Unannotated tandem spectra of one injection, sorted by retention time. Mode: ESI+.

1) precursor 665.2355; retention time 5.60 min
125.0969;2
233.0772;2
337.1036;76
338.1077;21
343.1033;2
351.1208;100
352.1212;25
353.1289;2

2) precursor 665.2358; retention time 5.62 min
151.0513;5
190.1222;6
207.2172;6
233.0521;5
298.1822;5
337.1047;86
337.2758;5
338.1136;21
351.1213;100
352.1237;13
353.1243;5
365.1341;7
491.2411;7
497.8063;6
638.3346;5
662.3932;6
663.3430;6
663.4125;13

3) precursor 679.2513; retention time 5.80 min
335.1889;3
337.1047;100
338.1067;19
339.1112;4
353.1987;2
365.1361;60
366.1416;17
367.1456;2
677.3286;3

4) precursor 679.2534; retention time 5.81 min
337.1049;100
338.1090;18
339.1111;2
365.1358;54
366.1418;11
367.1402;2

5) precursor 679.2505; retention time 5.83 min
337.1049;100
338.1099;14
339.1095;3
365.1357;62
366.1388;12

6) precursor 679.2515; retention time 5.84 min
335.2158;2
337.1044;100
338.1095;23
339.1140;4
365.1362;70
366.1430;15
367.1371;2
676.4015;3

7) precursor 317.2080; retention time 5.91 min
105.0332;8
149.0593;100
150.0631;16
151.0674;4
199.1184;2
201.1289;2
219.1404;2
221.2241;2
239.2351;4
256.0881;2
263.2361;2
282.7466;3
291.0235;2
315.1946;3
317.2117;54

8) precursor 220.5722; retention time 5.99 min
95.0465;9
105.0321;100
106.0355;9
113.0971;11
160.9908;10
161.1253;6
163.0746;41
168.9922;12
175.0737;6
178.9995;21
191.0600;5
194.9756;6
197.0124;24
197.2409;10
209.0649;28
215.0218;71
216.0249;10
218.0703;6

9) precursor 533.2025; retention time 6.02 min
105.0325;7
163.0753;17
164.0781;4
179.0019;4
197.0117;4
215.0254;7
301.1089;5
362.1284;100
363.1296;13
364.1318;3
381.1056;4
399.1135;7
400.1079;3
503.1391;11
504.1412;5
521.1501;9
522.1443;2

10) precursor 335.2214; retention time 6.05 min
107.0863;10
121.0936;8
134.1068;9
150.0615;6
151.0625;6
165.0927;6
169.9657;10
198.0333;7
213.0119;6
243.0556;7
247.9547;5
251.0922;7
254.0624;5
293.1748;6
325.1578;8
333.2206;12
333.3022;6
335.2224;100

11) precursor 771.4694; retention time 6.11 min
89.0592;11
133.0856;11
144.0771;3
166.0881;3
177.1126;5
221.1359;4
247.2067;7
265.1673;4
291.2316;3
335.2556;4
760.9691;3
767.5098;3
768.4038;3
768.4602;3
768.9856;50
769.4114;3
769.4871;27
771.4661;100

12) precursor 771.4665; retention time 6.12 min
89.0605;4
133.0844;8
144.0747;3
177.1129;5
199.1255;2
247.2074;5
265.1632;3
287.1523;2
291.2313;5
407.2093;3
451.2298;4
495.2509;2
760.4694;3
760.9780;3
768.4582;3
768.9855;43
769.4823;40
771.4613;100

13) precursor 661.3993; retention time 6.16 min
89.0607;7
133.0856;8
134.0882;2
144.0767;3
155.0973;2
166.0938;2
177.1131;6
199.1287;2
221.1420;3
247.2048;3
291.2315;4
365.1335;6
650.4077;5
650.9042;4
658.3921;3
658.9196;31
659.4254;22
661.3984;100

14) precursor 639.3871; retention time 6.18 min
89.0610;7
121.0659;4
133.0859;11
177.1124;6
199.1234;3
232.1279;2
243.1506;4
247.2027;3
291.2318;4
365.1336;4
451.2306;3
628.3859;5
628.8952;3
636.3771;4
636.9056;27
637.3583;5
637.4067;22
639.3847;100

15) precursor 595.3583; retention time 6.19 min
85.1002;3
89.0587;7
131.0698;2
133.0857;7
165.0917;3
177.1128;8
188.1052;2
199.1272;4
221.1405;7
247.2063;4
291.2332;4
521.2974;3
584.3690;8
584.8787;4
592.3505;5
592.8781;27
593.3829;14
595.3574;100

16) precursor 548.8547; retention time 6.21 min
89.0581;88
133.0827;67
149.0614;24
163.0770;40
166.0946;23
175.1018;33
177.1111;28
209.1253;23
221.1395;38
247.2085;39
291.2295;33
337.1064;34
451.2340;23
540.3456;35
540.8436;37
541.3357;36
546.3715;84
548.8479;100

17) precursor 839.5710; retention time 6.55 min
89.0592;1
177.1137;1
356.2898;1
835.6182;4
836.6093;2
837.5422;1
839.5699;100

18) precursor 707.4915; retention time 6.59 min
133.0854;1
184.0762;1
703.5350;1
704.5394;1
705.5435;1
707.4912;100

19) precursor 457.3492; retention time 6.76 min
121.1069;2
189.1633;5
199.1481;2
207.1740;8
215.1453;2
229.1574;15
230.1622;4
233.1578;3
234.1640;4
247.1718;5
399.3044;2
419.3362;3
426.0642;3
437.3435;7
438.3520;3
441.3313;3
455.3528;29
457.3485;100

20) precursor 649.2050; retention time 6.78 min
149.0601;13
164.9301;3
270.3108;3
332.1968;2
337.1039;100
338.1081;19
365.1317;8
389.2758;3
468.4083;3
527.1808;3
633.4423;2
647.3197;2
647.4282;16
649.2043;75

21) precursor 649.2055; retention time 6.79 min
126.0966;2
149.0583;4
177.0907;2
270.3156;2
311.2601;2
337.1062;100
338.1086;18
339.1208;4
365.1319;3
468.4269;2
484.4101;2
533.3466;2
646.4180;4
647.4183;11
649.2034;20

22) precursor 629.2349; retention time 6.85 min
89.0581;8
111.1151;6
145.1002;8
261.1096;9
261.2296;6
311.2470;8
337.0999;9
338.1092;10
385.1615;4
399.2879;5
409.1321;9
427.3589;8
429.3497;4
445.3686;11
508.2025;6
610.8352;5
627.4048;11
629.2355;100

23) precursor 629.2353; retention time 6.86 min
133.0872;13
149.0597;3
216.8689;3
259.2512;4
261.1128;11
315.2522;3
337.1003;3
338.1099;4
409.1330;15
410.1303;8
411.3517;3
413.3614;3
507.2013;11
611.4650;6
612.5025;3
627.4105;8
627.4695;5
629.2348;100

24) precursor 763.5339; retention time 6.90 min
333.2417;2
393.2612;100
394.2664;20
395.2642;4
760.5800;3
761.5831;2

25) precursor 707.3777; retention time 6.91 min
184.0728;8
242.2867;3
265.1826;2
283.1432;2
337.1046;100
337.2253;3
338.1049;17
365.1348;18
393.2428;3
393.2698;4
395.2573;3
407.3755;2
413.3863;2
429.3660;3
705.4299;4
705.4697;5

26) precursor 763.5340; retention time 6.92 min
393.2617;100
394.2635;20
395.2691;4
760.5737;4

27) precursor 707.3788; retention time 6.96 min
108.0908;4
184.0411;2
184.0745;6
185.1385;2
280.0193;2
337.1053;100
338.1103;19
339.1127;3
339.2496;2
365.1359;11
366.1393;3
369.2947;2
393.2672;13
394.2585;2
396.3518;2
412.3598;3
705.4230;4
705.4685;4

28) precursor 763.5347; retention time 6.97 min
161.0639;4
184.0744;2
198.9475;2
219.0262;2
309.1744;2
337.1060;8
356.2891;2
383.1023;3
393.2607;100
394.2689;14
395.2590;3
396.3759;2
451.2683;29
452.2675;4
480.2780;6
761.3427;3
761.4832;2
761.5655;3

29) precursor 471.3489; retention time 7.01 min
117.9995;5
142.9425;5
163.0797;5
171.0812;5
184.1223;5
191.1149;5
326.0970;5
363.1713;6
383.3258;22
384.3409;10
415.2553;6
433.3623;9
453.3358;45
454.3395;13
455.3351;9
468.3675;9
469.2367;6
471.3552;100

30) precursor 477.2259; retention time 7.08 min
89.0607;6
135.1137;6
147.1230;5
237.1888;10
251.0469;16
307.1136;8
322.2013;7
363.1642;19
387.3256;9
415.3166;6
419.2336;9
421.2565;6
457.3555;5
458.3691;5
475.2982;15
475.3293;18
475.3740;7
477.2280;100

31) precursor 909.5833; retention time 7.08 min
87.0428;5
142.9473;4
211.0859;4
253.1528;4
309.1796;4
317.2129;4
352.2011;4
395.3124;5
409.3412;4
449.3270;4
537.3847;4
863.5500;4
905.5761;5
905.6213;10
906.6275;4
907.5030;4
907.5596;5
909.5767;100

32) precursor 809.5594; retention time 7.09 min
337.1059;13
411.3553;3
415.3059;3
479.3423;5
483.3416;10
492.3331;5
493.3643;4
495.2735;3
788.5947;4
805.3400;3
805.6012;8
806.4670;4
806.5306;4
806.5982;5
807.4201;3
807.4745;7
807.5931;7
809.5606;100

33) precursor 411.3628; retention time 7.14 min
81.0703;6
101.0595;6
113.0858;5
113.1288;5
125.0630;6
133.1005;6
145.1010;8
147.1160;8
149.0588;11
153.0714;5
161.1361;8
172.8512;6
189.1175;5
211.1457;5
392.3275;5
409.2839;6
409.3354;10
411.3651;100

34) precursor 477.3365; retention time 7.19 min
97.1026;6
247.1637;7
251.0533;37
283.1705;7
307.1118;41
325.1198;7
358.3258;5
363.1332;6
363.1733;65
364.1747;10
413.3516;6
419.2352;38
420.2373;10
456.3469;10
457.3299;6
474.3210;6
475.2978;20
477.3353;100

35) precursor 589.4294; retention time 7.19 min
95.0855;2
411.2940;2
411.3616;87
412.3664;19
413.3708;3
429.3712;8
430.3717;2
571.4187;3
586.2394;2
587.3499;2
589.4289;100

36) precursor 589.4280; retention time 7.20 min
119.0855;2
157.1014;1
165.0924;1
213.1645;2
277.2171;2
393.3190;1
411.3613;45
412.3242;2
412.3656;13
429.3206;1
429.3666;2
430.3943;1
555.3849;1
569.4517;1
586.4724;1
587.3549;2
587.3971;2
589.4275;100

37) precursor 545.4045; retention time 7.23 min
118.0839;2
133.0867;4
151.1091;2
173.0941;2
219.1098;2
232.0457;2
337.1042;3
358.1772;2
374.9993;2
405.2578;2
447.9196;2
524.4212;2
525.4180;2
525.6005;2
542.4496;2
543.3397;3
543.4312;2
545.4039;100

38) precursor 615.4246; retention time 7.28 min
119.0833;7
149.0951;8
159.1146;8
172.1200;7
203.0547;15
207.1351;6
235.2090;7
250.0484;8
263.2044;7
337.1037;13
396.3718;7
403.2845;7
493.3524;8
573.3558;7
579.3887;7
612.4245;13
613.4255;58
615.4285;100

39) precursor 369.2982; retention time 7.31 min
95.0472;4
121.0659;3
127.1131;3
135.0891;4
154.1282;3
175.1459;3
181.1818;2
213.1303;4
233.2250;2
247.1652;2
255.2116;2
275.2471;3
292.1579;5
326.3025;2
367.1477;8
367.2738;2
367.3319;11
369.2975;100

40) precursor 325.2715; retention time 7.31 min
82.0737;4
109.0660;3
123.1180;3
125.0734;2
143.1095;4
157.1025;3
167.1474;3
179.1130;2
231.1438;3
249.0865;2
267.2649;3
307.2535;3
321.2857;2
323.1462;6
323.3006;5
325.2700;100

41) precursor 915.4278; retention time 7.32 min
179.0684;5
247.9348;3
259.0329;3
315.0993;6
321.9278;2
499.2463;5
501.2665;3
527.2353;3
545.2490;4
545.9474;2
565.9542;2
601.3135;100
602.2467;3
602.3134;23
603.3198;4
677.9745;4
789.9937;7

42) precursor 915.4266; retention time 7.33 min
179.0712;7
247.9340;2
259.0298;4
315.0964;10
316.1017;2
471.1796;3
499.2454;3
527.2363;2
545.2493;4
565.9585;2
601.2346;4
601.3109;100
602.3167;28
603.3169;6
677.9819;10
789.9936;6

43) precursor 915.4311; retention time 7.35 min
179.0721;2
247.9327;3
259.0333;7
315.0969;10
443.1785;2
527.2430;2
545.2502;2
601.1895;2
601.3109;100
602.3132;26
603.3153;7
677.9802;3
789.9889;6

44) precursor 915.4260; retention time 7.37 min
179.0715;4
247.9263;5
248.9190;5
259.0353;5
315.1014;10
369.1070;4
453.9541;4
485.3500;3
527.2325;4
565.9661;5
601.1024;4
601.3119;100
602.3149;15
603.3170;10
677.9767;4
789.9952;16
911.5835;6
912.6202;4

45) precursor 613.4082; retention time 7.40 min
86.0561;3
169.0294;4
186.1260;5
187.1548;2
217.1061;3
262.1885;6
273.1962;3
297.2435;3
373.2333;3
443.2711;3
453.3428;2
485.3412;3
554.1609;4
575.4174;3
609.9341;4
610.3702;3
611.4031;11
613.4158;100

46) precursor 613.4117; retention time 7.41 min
109.0303;4
121.1025;5
132.0894;5
149.1308;4
175.1320;6
183.1359;4
215.1428;10
269.1386;6
279.2394;4
317.1887;6
331.2271;6
365.1378;5
557.4343;4
610.4520;6
611.3342;6
611.4196;6
611.4600;4
613.4141;100

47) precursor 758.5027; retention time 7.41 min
157.1187;7
211.1139;6
283.2639;23
284.2835;12
319.2073;7
337.1046;8
338.1085;9
415.3947;7
417.3732;6
418.3117;6
446.3433;7
578.4279;9
591.3858;7
596.4374;6
668.4614;6
739.5638;7
756.5138;7
758.5097;100

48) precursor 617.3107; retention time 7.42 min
104.9102;6
120.0858;5
167.0688;6
195.1041;6
209.1172;6
259.0346;7
269.1353;12
315.0947;12
317.1786;8
338.2637;5
468.7882;7
531.8380;5
613.4212;18
613.8594;6
613.9153;5
614.4102;26
615.4316;20
617.3062;100

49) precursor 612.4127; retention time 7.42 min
117.0930;11
142.9508;6
186.1265;7
203.0536;7
215.1329;7
255.1332;6
259.1761;5
302.2106;9
317.1740;7
412.3624;4
427.3650;8
593.1048;6
595.3247;12
601.4306;5
609.3994;6
609.4720;12
609.9402;7
612.4171;100

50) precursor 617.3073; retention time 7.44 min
135.0798;8
245.0583;7
259.0349;15
269.1373;10
317.1767;12
337.1123;7
443.4952;8
480.3459;7
487.2036;10
561.2480;8
562.2454;6
613.4197;13
614.4182;29
614.9045;9
615.3127;7
615.3564;9
615.4240;23
617.3040;100

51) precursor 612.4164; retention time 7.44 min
107.0851;6
117.0911;10
149.0970;5
169.1208;7
234.1773;6
235.1749;7
244.1647;6
281.2405;6
283.2602;5
315.0978;7
317.1662;6
331.2212;5
595.3240;8
609.4033;8
609.4813;6
609.9297;9
610.4312;7
612.4164;100

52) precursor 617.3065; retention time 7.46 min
121.0991;13
211.0591;7
226.9615;7
227.1807;8
259.0354;13
269.1378;11
315.0980;10
317.1700;20
337.1154;9
389.1729;11
613.4017;10
613.9206;20
614.3745;8
614.4327;12
614.4803;9
615.4230;30
615.5834;8
617.3033;100

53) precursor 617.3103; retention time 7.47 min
177.1371;9
179.0730;9
259.0357;9
259.0535;10
315.0302;13
315.0972;17
317.1719;16
331.0925;18
351.2406;10
389.1755;12
390.1705;8
455.2969;9
515.2428;10
561.2510;10
613.9135;23
614.4194;20
615.4204;27
617.3082;100

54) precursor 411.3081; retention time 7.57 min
140.9778;2
149.0645;4
153.1326;3
157.0637;3
157.0957;6
158.9899;3
161.1362;3
191.1110;3
206.1608;3
226.2223;4
235.2044;3
243.1930;3
257.1903;3
279.2234;3
299.2563;3
348.3326;3
393.3454;5
411.3076;100

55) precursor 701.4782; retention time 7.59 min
93.0720;10
123.0843;9
133.0901;9
140.9756;9
151.0772;8
159.0334;10
184.0756;64
267.2394;10
310.2856;10
359.1951;8
365.1294;13
605.3986;10
611.2526;9
680.6033;9
698.5301;13
698.7582;9
699.4509;21
701.4770;100

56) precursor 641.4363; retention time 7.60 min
117.0909;8
118.0821;4
186.1220;8
187.1502;4
244.1604;5
303.2050;4
325.1969;8
337.1074;10
347.2136;6
397.4095;4
529.7674;4
627.4644;4
630.4631;6
638.3914;5
638.4699;4
638.9576;9
639.4361;15
641.4404;100

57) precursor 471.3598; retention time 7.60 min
93.0683;8
107.0827;6
109.0958;7
131.0500;7
181.1231;9
187.0354;19
205.1246;6
249.1488;6
333.2064;7
407.3167;9
425.3392;10
435.3263;6
452.4088;8
453.3598;9
456.3771;7
468.1409;8
469.3367;25
471.3595;100

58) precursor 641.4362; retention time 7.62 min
101.0011;3
117.0908;5
133.1026;3
153.0493;3
175.1383;6
186.1242;5
215.1443;4
233.1804;3
245.1629;5
255.1653;4
325.1919;11
327.2103;3
348.2617;3
489.3372;4
638.3685;4
638.9594;15
639.4581;11
641.4372;100

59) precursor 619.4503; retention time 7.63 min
99.0852;13
101.0977;17
117.0922;84
133.1062;12
137.1027;16
175.1323;100
204.1534;11
233.1751;25
262.2007;12
264.2645;15
291.2094;15
317.1698;67
318.1824;29
319.1915;12
425.3475;11
440.4110;12
616.4371;19
617.4387;78

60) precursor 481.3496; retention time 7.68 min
87.0404;4
89.0601;4
93.0695;5
97.0633;4
123.0785;5
125.0967;4
147.1155;6
175.0725;7
177.1225;4
195.1285;5
226.1171;5
279.2458;5
337.0999;6
409.9851;6
428.3626;5
478.3234;5
479.3582;8
481.3533;100

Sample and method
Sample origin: Homo sapiens
MS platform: maXis
Preparation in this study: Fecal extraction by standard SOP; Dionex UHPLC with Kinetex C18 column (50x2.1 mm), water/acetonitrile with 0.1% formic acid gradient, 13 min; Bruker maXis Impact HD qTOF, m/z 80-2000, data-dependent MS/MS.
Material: feces
Study: Danone fermentation study
Repository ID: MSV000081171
